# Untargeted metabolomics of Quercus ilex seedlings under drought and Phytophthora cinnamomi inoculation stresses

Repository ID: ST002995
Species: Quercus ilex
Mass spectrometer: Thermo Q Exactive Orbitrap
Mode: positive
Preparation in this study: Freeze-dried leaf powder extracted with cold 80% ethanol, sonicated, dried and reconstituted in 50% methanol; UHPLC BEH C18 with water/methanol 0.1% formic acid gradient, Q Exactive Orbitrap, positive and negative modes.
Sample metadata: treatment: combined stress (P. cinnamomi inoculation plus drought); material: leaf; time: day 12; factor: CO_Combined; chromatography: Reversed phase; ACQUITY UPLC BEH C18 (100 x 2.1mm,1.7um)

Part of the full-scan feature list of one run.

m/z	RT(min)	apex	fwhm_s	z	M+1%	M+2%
206.0655	0.52	2.4e6	4	-	-	-
172.0601	0.52	2.4e6	4	-	-	-
158.0921	0.52	1.9e6	2	-	-	-
298.1493	0.52	1.3e6	3	-	-	-
238.1281	0.53	7.4e6	7	-	-	-
113.0343	0.53	4.7e6	3	-	-	-
72.0806	0.53	3.6e6	3	-	-	-
123.0472	0.53	3.3e6	3	-	-	-
310.1491	0.53	3.3e6	3	-	-	-
320.0817	0.53	3.2e6	3	-	-	-
245.0763	0.53	1.9e6	3	-	-	-
79.0210	0.53	1.8e6	7	-	-	-
234.0661	0.53	1.3e6	4	-	-	-
188.0914	0.53	1.1e7	4	1	12	-
211.0634	0.53	2.4e6	6	-	-	-
329.0499	0.53	1.3e6	2	-	-	-
300.1285	0.54	4.3e6	7	-	-	-
193.0623	0.54	2.8e6	3	-	-	-
321.1152	0.54	1.8e6	8	-	-	-
200.0549	0.54	1.5e6	3	-	-	-
300.0870	0.54	1.4e6	2	-	-	-
305.0839	0.54	7.9e6	6	-	-	-
340.1233	0.54	4.7e6	5	-	-	-
275.0735	0.54	1.7e6	3	-	-	-
345.0791	0.55	4.9e6	6	1	18	-
256.1386	0.55	1.6e6	4	-	-	-
247.0784	0.55	1.4e6	4	-	-	-
189.0727	0.55	2.4e6	3	-	-	-
291.9871	0.55	2.2e6	4	-	-	-
159.0624	0.56	5.3e6	4	-	-	-
328.1597	0.56	2.0e6	6	-	-	-
173.0413	0.57	1.3e6	6	-	-	-
321.9614	0.58	1.6e6	3	-	-	-
89.0595	0.59	9.5e6	8	-	-	-
233.9453	0.59	1.9e6	4	-	-	-
205.9870	0.59	1.5e6	4	-	-	-
107.0701	0.59	1.7e6	10	-	-	-
123.0551	0.63	2.9e6	8	1	7	-
185.0414	0.64	2.1e6	8	-	-	-
102.1275	0.64	2.2e6	5	-	-	-
111.0231	0.66	1.7e6	132	-	-	-
140.0703	0.66	1.2e6	4	-	-	-
99.0439	0.67	2.6e6	15	-	-	-
143.0677	0.67	3.2e6	10	-	-	-
85.0646	0.69	3.1e6	11	-	-	-
196.0577	0.69	1.6e6	12	-	-	-
103.0752	0.69	1.3e6	12	-	-	-
147.0286	0.69	2.3e6	11	-	-	-
102.9701	0.69	1.8e6	20	-	-	-
129.0180	0.70	4.4e6	13	1	6	-
139.0024	0.70	2.5e6	7	-	-	-
175.0233	0.70	2.1e6	12	-	-	-
150.0773	0.70	2.1e6	4	-	-	-
291.9509	0.70	1.6e6	6	-	-	-
193.0341	0.70	1.6e6	6	-	-	-
215.0159	0.70	1.1e7	12	-	-	-
210.0605	0.70	4.5e6	12	-	-	-
149.0023	0.71	1.7e6	160	-	-	-
119.0188	0.71	1.3e6	175	-	-	-
152.0704	0.71	3.9e6	5	1	7	-
345.0812	0.71	2.7e6	6	-	-	-
332.1336	0.75	1.1e7	5	1	15	3
130.0497	0.75	9.9e6	11	-	-	-
151.0388	0.78	1.3e6	8	-	-	-
195.0861	0.81	3.9e6	12	1	9	-
411.1468	0.81	1.6e6	6	1	15	-
177.0755	0.81	4.2e6	13	1	8	-
212.1126	0.82	1.6e6	12	-	-	-
240.1438	0.83	5.7e6	11	1	9	-
123.0438	0.83	2.5e6	13	-	-	-
344.1336	0.83	1.4e6	11	1	19	-
165.0544	0.83	6.7e6	13	1	10	-
136.0755	0.83	5.6e6	13	-	-	-
147.0438	0.84	1.6e6	12	-	-	-
101.0232	0.85	3.8e6	7	1	5	-
207.0861	0.86	3.7e6	12	1	11	-
229.0679	0.86	3.4e6	7	1	9	-
153.0544	0.86	1.7e6	13	-	-	-
226.1282	0.87	6.5e6	12	1	9	-
261.0367	0.87	3.2e6	13	1	7	-
254.1595	0.87	2.1e6	5	1	12	-
209.1017	0.87	1.8e6	12	1	12	-
314.0914	0.89	1.6e6	5	1	14	-
74.0599	0.90	1.8e6	8	-	-	-
169.0468	0.90	6.0e6	9	-	-	-
164.0915	0.91	1.2e6	8	-	-	-
73.0646	0.91	2.7e6	126	-	-	-
102.9700	0.92	1.6e6	1	-	-	-
171.0286	0.95	5.3e6	2	-	-	-
102.9701	0.97	1.7e6	3	-	-	-
319.0996	0.97	2.6e6	12	1	14	-
268.1038	0.98	1.1e7	7	1	11	-
286.0918	0.98	5.5e6	10	1	12	-
129.0180	0.99	2.5e6	7	-	-	-
151.0388	0.99	1.8e6	10	-	-	-
161.0110	1.00	7.8e6	5	1	6	33
113.0231	1.00	2.6e6	9	-	-	-
202.0707	1.02	1.8e6	11	-	-	-
342.1155	1.03	1.8e6	10	1	16	-
171.0286	1.03	5.0e6	7	1	11	-
